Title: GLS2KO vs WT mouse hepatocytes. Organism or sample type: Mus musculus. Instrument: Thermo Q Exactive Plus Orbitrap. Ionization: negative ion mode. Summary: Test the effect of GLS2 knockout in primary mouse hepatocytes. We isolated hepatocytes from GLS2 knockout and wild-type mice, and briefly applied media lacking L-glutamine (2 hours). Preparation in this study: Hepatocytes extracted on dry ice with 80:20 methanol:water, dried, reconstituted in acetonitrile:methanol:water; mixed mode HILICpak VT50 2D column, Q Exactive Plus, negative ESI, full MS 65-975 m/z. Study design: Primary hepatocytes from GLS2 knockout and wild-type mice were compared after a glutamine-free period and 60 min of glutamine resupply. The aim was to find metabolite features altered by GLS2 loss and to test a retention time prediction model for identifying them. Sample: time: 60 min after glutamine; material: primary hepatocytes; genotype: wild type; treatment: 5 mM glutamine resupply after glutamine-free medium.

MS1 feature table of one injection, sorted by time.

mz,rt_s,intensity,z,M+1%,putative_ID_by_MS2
127.0511,3,3.3e5,-,-,
127.0513,10,3.1e5,-,-,
127.0513,16,4.7e5,-,-,
126.7589,21,4.5e5,-,-,
327.9075,21,4.1e5,-,-,
126.7592,27,3.6e5,-,-,
127.0512,41,4.2e5,-,-,
126.7589,43,4.3e5,-,-,
126.7595,44,3.2e5,-,-,
380.7152,45,1.3e6,-,-,
174.0775,45,1.0e6,-,-,C7H12NO4-
248.8438,47,3.2e5,-,-,
126.7591,50,4.0e5,-,-,
127.0513,53,4.9e5,-,-,
126.7591,57,4.6e5,-,-,
127.0514,71,3.2e5,-,-,
371.9340,82,5.7e6,-,-,
126.7590,82,7.3e5,-,-,
127.0511,82,6.1e5,-,-,
127.0521,85,3.7e5,-,-,
127.0514,86,9.9e5,-,-,
126.7591,88,4.9e5,-,-,
100.9463,88,3.3e6,-,-,
75.0089,92,4.3e6,-,-,
172.0983,92,1.3e6,1,9,
540.3315,92,7.1e5,1,25,
160.0619,92,4.3e5,-,-,
182.9890,92,4.1e5,-,-,
128.9598,95,1.3e7,1,2,
280.9089,95,2.0e6,1,4,
196.9474,95,1.4e6,1,3,
364.8708,95,1.1e6,1,4,
296.8830,95,7.8e5,-,-,
432.8584,95,7.5e5,1,6,
516.8193,95,4.9e5,-,-,
448.8323,95,4.0e5,-,-,
212.9214,95,3.7e5,-,-,
264.9348,96,3.0e6,1,4,
348.8968,96,1.6e6,1,5,
416.8845,96,9.6e5,1,5,
500.8455,96,6.2e5,1,6,
568.8343,96,4.2e5,1,9,
112.8631,96,3.1e5,-,-,
484.8717,97,1.0e6,1,7,
332.9228,98,2.7e6,1,5,
552.8585,98,7.1e5,1,8,
620.8493,98,4.4e5,1,11,
400.9106,98,1.9e6,1,7,
468.8979,98,1.9e6,1,7,
536.8847,99,1.4e6,1,9,
604.8734,99,8.3e5,1,11,
672.8621,99,5.1e5,-,-,
112.9859,102,7.7e7,1,2,
180.9735,102,8.0e6,-,-,
248.9609,103,1.4e7,1,4,
316.9488,103,9.4e6,1,5,
384.9366,104,4.9e6,1,5,
452.9240,104,3.4e6,1,6,
112.8632,104,5.9e5,-,-,
113.1083,104,4.9e5,-,-,
520.9110,105,1.9e6,-,-,
588.8996,105,1.1e6,1,9,
740.8507,105,3.7e5,1,17,
656.8884,106,5.5e5,1,14,
724.8772,106,3.7e5,-,-,
112.8629,110,3.7e5,-,-,
113.1084,123,3.0e5,-,-,
194.8929,124,1.6e6,1,1,
380.7152,127,7.9e5,-,-,
126.9052,129,1.8e7,-,-,
276.7999,129,3.4e5,-,-,
182.9890,131,5.6e5,1,3,C3HF6O2-
98.9493,145,8.3e5,-,-,
75.0089,148,6.6e5,-,-,
112.8630,173,4.6e5,-,-,
113.1084,173,3.4e5,-,-,
112.8631,178,3.2e5,-,-,
113.1085,189,3.3e5,-,-,
114.9900,206,3.8e5,-,-,
452.9239,214,3.4e6,1,7,
520.9109,214,2.4e6,1,7,
588.8995,214,1.8e6,1,10,
656.8883,214,1.1e6,1,9,
724.8771,214,9.6e5,1,11,
792.8659,214,7.5e5,1,10,
860.8548,214,4.0e5,1,14,
317.9521,214,3.7e5,1,31,
113.1085,223,3.5e5,1,2,
112.8631,226,4.1e5,-,-,
113.1087,229,3.8e5,-,-,
126.9052,257,1.5e7,-,-,
129.9759,269,6.3e5,1,1,
112.8630,273,3.4e5,-,-,
113.1086,273,3.2e5,-,-,
126.9052,309,4.8e7,-,-,
98.9492,309,2.4e6,-,-,
276.7997,309,2.3e6,-,-,
371.9337,309,1.6e6,1,5,
327.9072,309,1.2e6,1,3,
380.7150,309,1.1e6,-,-,
194.8928,309,1.1e6,1,1,
100.9463,309,7.5e5,-,-,
316.7398,309,3.1e5,-,-,
126.7589,310,3.0e5,-,-,
75.0089,311,1.2e6,-,-,
103.0403,311,5.6e5,-,-,C4H7O3-
182.9890,311,3.5e5,1,3,
264.9348,314,6.9e5,1,4,
348.8969,314,4.7e5,1,4,
280.9089,317,1.5e6,1,4,
364.8709,317,1.2e6,1,4,
196.9474,317,7.6e5,1,3,
448.8323,317,6.0e5,1,7,
532.7932,317,5.3e5,1,7,
296.8830,318,2.8e6,1,4,
380.8449,318,1.6e6,1,5,
212.9214,318,9.7e5,1,3,
464.8063,318,7.9e5,-,-,
548.7669,318,5.2e5,1,7,
128.9598,319,2.1e7,1,2,
210.8669,333,3.9e5,-,-,
89.0246,341,4.6e6,1,3,
103.0403,348,6.1e6,1,4,
116.0720,348,3.0e5,1,5,
182.9890,355,4.0e5,-,-,
75.0089,358,1.2e6,-,-,
126.9053,359,3.1e7,-,-,
98.9493,359,1.0e6,-,-,
80.9170,359,8.4e5,-,-,
78.9191,359,6.5e5,-,-,
174.0775,359,4.6e5,1,7,
100.9463,359,3.5e5,-,-,
172.0983,360,6.3e5,1,8,C8H14NO3-
292.7739,361,3.4e5,-,-,
194.8929,363,6.0e5,1,1,
380.7153,364,3.4e5,-,-,
332.9229,364,6.9e5,1,6,
468.8981,364,6.4e5,1,6,
400.9107,364,6.2e5,1,8,
536.8850,364,5.3e5,1,8,
604.8737,364,4.0e5,1,10,
384.9366,368,7.7e6,1,6,
520.9110,368,4.4e6,1,8,
588.8996,368,3.3e6,-,-,
656.8883,368,1.9e6,1,11,
724.8771,368,1.8e6,-,-,
792.8660,368,1.4e6,1,12,
317.9522,368,7.1e5,-,-,
826.8594,368,4.6e5,1,13,
690.8842,368,4.4e5,1,14,
860.8550,372,6.9e5,-,-,
758.8729,372,5.2e5,1,16,
113.1084,372,4.7e5,-,-,
928.8409,372,4.0e5,-,-,
248.9609,373,1.7e7,1,4,
316.9488,373,1.4e7,-,-,
452.9240,373,6.2e6,1,7,
112.9859,374,8.7e7,-,-,
180.9735,374,8.7e6,-,-,
114.9900,374,7.3e5,-,-,
113.1087,377,6.4e5,-,-,
113.9891,378,1.9e6,-,-,
112.8629,378,8.8e5,-,-,
113.1085,378,6.9e5,-,-,
441.0551,382,4.1e5,-,-,
305.0796,383,2.7e6,1,9,
306.9199,383,1.5e6,-,-,
373.0676,383,8.7e5,1,8,
374.9077,383,7.7e5,-,-,
308.9169,383,4.1e5,-,-,
191.9953,383,3.5e5,-,-,
238.9322,383,1.4e6,-,-,
75.0089,383,1.3e6,1,2,
296.8910,383,8.1e5,-,-,
228.9033,383,7.5e5,-,-,
286.8622,383,6.2e5,-,-,
288.8592,383,5.9e5,-,-,
170.9446,383,5.6e5,-,-,
298.8881,383,4.9e5,-,-,
240.9292,383,4.4e5,-,-,
230.9004,383,4.1e5,-,-,
83.0253,383,3.4e5,-,-,
181.9665,384,4.8e5,-,-,
237.0919,385,1.2e7,1,8,C8H18N2O4S [M-H]-
124.0076,385,2.9e6,1,2,
295.0508,385,2.8e6,1,8,
353.0098,385,6.5e5,1,7,
410.9687,385,3.4e5,1,8,
92.9282,389,4.7e7,-,-,
94.9252,389,3.2e7,-,-,
96.9222,389,5.4e6,-,-,
268.8013,389,5.3e6,-,-,
150.8869,389,4.4e6,-,-,
152.8840,389,4.3e6,-,-,
266.8043,389,3.4e6,-,-,
270.7984,389,3.3e6,-,-,
210.8428,389,2.6e6,-,-,
208.8457,389,1.9e6,-,-,
154.8810,389,1.5e6,-,-,
212.8399,389,1.3e6,-,-,
272.7955,389,1.1e6,-,-,
119.9763,389,9.9e5,-,-,
324.7634,389,8.4e5,-,-,
80.9750,389,7.5e5,1,1,
74.9403,389,6.3e5,-,-,
70.9462,394,3.9e6,-,-,
72.9433,394,3.4e6,-,-,
382.7223,394,3.4e5,-,-,
122.9761,394,3.0e5,-,-,C2H3O4S-
326.7605,397,1.8e6,-,-,
386.7164,397,8.0e5,-,-,
444.6751,397,7.4e5,-,-,
442.6781,397,6.4e5,-,-,
134.0493,397,5.9e5,-,-,
330.7546,397,5.7e5,-,-,
446.6722,397,4.7e5,-,-,
500.6364,397,4.1e5,-,-,
388.7135,397,3.9e5,-,-,
618.5537,397,3.5e5,1,45,
126.7590,403,5.1e5,-,-,
92.8366,403,3.8e5,-,-,
93.0196,403,3.1e5,-,-,
92.9282,409,3.7e7,-,-,
102.9570,409,1.4e7,1,1,
96.9222,409,4.1e6,-,-,
150.8869,409,3.2e6,-,-,
328.7575,409,1.5e6,-,-,
288.7789,409,1.1e6,-,-,
128.0355,409,8.3e5,-,-,
384.7194,409,8.3e5,-,-,
502.6335,409,6.1e5,-,-,
560.5936,409,4.5e5,1,7,
105.0195,409,4.3e5,-,-,C3H5O4-
504.6305,409,4.1e5,-,-,
678.5110,409,3.0e5,1,31,
70.9462,410,3.7e6,-,-,
72.9432,410,3.1e6,-,-,
74.9403,410,7.0e5,-,-,
96.9699,414,5.0e5,-,-,
127.0513,417,4.6e5,-,-,
126.7588,419,4.9e5,-,-,
75.0089,420,3.0e6,-,-,
218.8745,420,4.1e5,-,-,
126.9052,421,8.1e7,-,-,
98.9492,421,7.0e6,-,-,
100.9463,421,2.2e6,-,-,
278.8303,421,6.8e5,-,-,
286.8621,421,6.2e5,-,-,
170.9446,421,6.2e5,-,-,
83.0253,421,5.7e5,-,-,
276.8332,421,5.0e5,-,-,
160.0618,421,4.7e5,1,6,C6H10NO4-
220.8716,421,4.0e5,-,-,
162.8820,421,3.9e5,-,-,
144.0668,421,3.3e5,1,7,
126.7596,423,5.1e5,-,-,
228.9033,425,7.0e5,1,2,
288.8592,425,6.3e5,-,-,
327.9074,425,2.1e6,1,4,
238.9322,425,1.6e6,-,-,
296.8911,425,9.8e5,1,3,
341.9232,425,5.4e5,1,5,
240.9293,425,4.6e5,-,-,
364.8789,425,4.1e5,1,6,
306.9199,432,1.4e6,1,4,
112.9859,435,5.0e7,1,2,
180.9735,435,3.4e6,-,-,
374.9078,435,7.3e5,1,5,
248.9609,441,5.3e6,1,5,
316.9488,441,3.9e6,1,5,
384.9366,441,2.2e6,1,5,
452.9240,441,1.6e6,-,-,
442.8953,441,5.2e5,-,-,
510.8824,441,3.9e5,1,8,
520.9110,444,9.3e5,-,-,
113.1086,447,4.0e5,-,-,
112.8630,451,3.4e5,1,2,
588.8997,454,5.6e5,1,10,
112.8631,460,3.0e5,-,-,
114.9900,463,3.2e5,-,-,
75.0089,471,1.1e6,-,-,
104.9541,476,3.5e5,-,-,
327.9075,486,6.1e5,1,4,
75.0089,492,1.5e6,-,-,
98.9493,495,1.5e6,-,-,
172.0983,495,5.6e5,-,-,C8H14NO3-
127.0514,508,3.5e5,-,-,
126.9052,514,4.3e7,-,-,
75.0089,514,1.9e6,-,-,
127.0514,520,4.0e5,-,-,
100.9463,524,7.5e5,-,-,
98.9493,526,2.3e6,-,-,
194.8929,527,9.6e5,-,-,
126.7589,528,3.3e5,-,-,
75.0089,532,1.7e6,-,-,
100.9463,534,7.8e5,-,-,
195.0514,536,6.8e5,1,7,
126.7591,541,4.5e5,-,-,
213.0498,557,2.2e6,1,6,
281.0373,557,4.5e5,-,-,
145.0621,558,8.6e6,1,0,
146.0655,558,4.8e5,1,3,
294.9569,561,5.2e5,1,5,
127.0514,563,7.7e5,-,-,
126.7590,571,4.9e5,-,-,
126.7590,578,5.7e5,-,-,
127.0518,595,3.4e5,-,-,
127.0512,600,5.9e5,-,-,
175.0251,601,5.6e5,-,-,C6H7O6-
182.9890,601,4.7e5,1,2,C3HF6O2-
126.7588,603,4.8e5,-,-,
98.9493,604,4.4e6,-,-,
75.0089,604,3.3e6,-,-,
91.0039,604,3.0e5,1,4,
126.7590,607,3.8e5,-,-,
126.7590,619,4.5e5,-,-,
276.7998,629,7.0e6,-,-,
127.0511,629,5.0e5,-,-,
214.0491,640,1.1e6,1,5,C5H13NO6P-
126.7590,641,5.1e5,-,-,
127.0510,641,4.3e5,-,-,
75.0089,645,3.9e6,-,-,
248.8438,645,1.1e6,-,-,
250.8408,645,3.3e5,-,-,
126.7590,647,5.5e5,-,-,
127.0512,648,7.1e5,-,-,
126.7589,649,6.9e5,-,-,
126.7590,651,4.4e5,-,-,
126.9052,662,7.0e7,-,-,
102.0563,662,3.9e5,-,-,
127.0512,665,4.9e5,-,-,
126.7591,673,6.3e5,-,-,
127.0515,673,3.0e5,-,-,
100.9463,676,2.2e6,-,-,
126.7590,683,3.7e5,-,-,
75.0089,687,4.5e6,-,-,
127.0513,687,5.6e5,-,-,
126.7593,688,7.7e5,-,-,
380.7152,693,2.3e6,-,-,
126.7590,693,3.7e5,-,-,
127.0510,693,3.3e5,-,-,
126.7589,707,6.6e5,-,-,
127.0512,708,7.7e5,-,-,
126.9052,710,7.7e7,-,-,
98.9493,710,6.6e6,-,-,
174.0888,717,9.2e5,1,5,C6H12N3O3-
127.0513,717,4.7e5,-,-,
131.0827,718,7.3e5,1,5,
127.0515,726,3.0e5,-,-,
127.0511,727,5.2e5,-,-,
126.7589,727,5.1e5,-,-,
126.7593,729,7.0e5,-,-,
127.0515,729,6.7e5,-,-,
75.0089,735,4.7e6,-,-,
103.0403,735,7.4e5,-,-,C4H7O3-
126.9052,737,8.2e7,-,-,
98.9493,737,7.4e6,1,0,
114.9365,737,3.7e5,-,-,
127.0517,740,5.9e5,-,-,
126.7589,741,7.7e5,-,-,
127.0512,742,6.3e5,-,-,
127.0514,751,6.0e5,-,-,
126.9052,754,7.8e7,-,-,
75.0089,754,4.2e6,-,-,
127.0513,757,6.3e5,-,-,
126.7590,760,5.5e5,-,-,
127.0511,761,5.3e5,-,-,
127.0513,765,5.3e5,-,-,
127.0515,767,3.8e5,-,-,
126.7592,768,4.3e5,-,-,
127.0512,779,6.8e5,-,-,
126.7590,779,5.4e5,-,-,
126.7590,786,3.3e5,-,-,
126.7593,791,4.0e5,-,-,
127.0515,794,3.8e5,-,-,
126.7592,795,6.7e5,-,-,
127.0513,798,5.7e5,-,-,
126.7593,801,5.4e5,-,-,
127.0515,804,3.5e5,-,-,
126.9052,805,9.2e7,-,-,
371.9340,805,8.5e6,1,5,
98.9493,805,8.2e6,-,-,
100.9463,805,2.8e6,-,-,
172.0983,805,1.1e6,-,-,C8H14NO3-
174.0776,805,1.0e6,-,-,C7H12NO4-
270.8128,805,5.3e5,-,-,
126.7590,812,6.7e5,-,-,
126.7590,819,5.5e5,-,-,
91.0039,826,3.1e5,-,-,
75.0089,827,4.8e6,1,2,
127.0512,831,7.2e5,-,-,
126.7591,837,6.2e5,-,-,
75.0089,839,4.7e6,-,-,
127.0513,840,6.8e5,-,-,
126.7590,843,8.1e5,-,-,
127.0512,847,5.6e5,-,-,
127.0512,863,6.5e5,-,-,
127.0513,869,3.8e5,-,-,
127.0515,875,4.8e5,-,-,
126.7589,877,4.1e5,-,-,
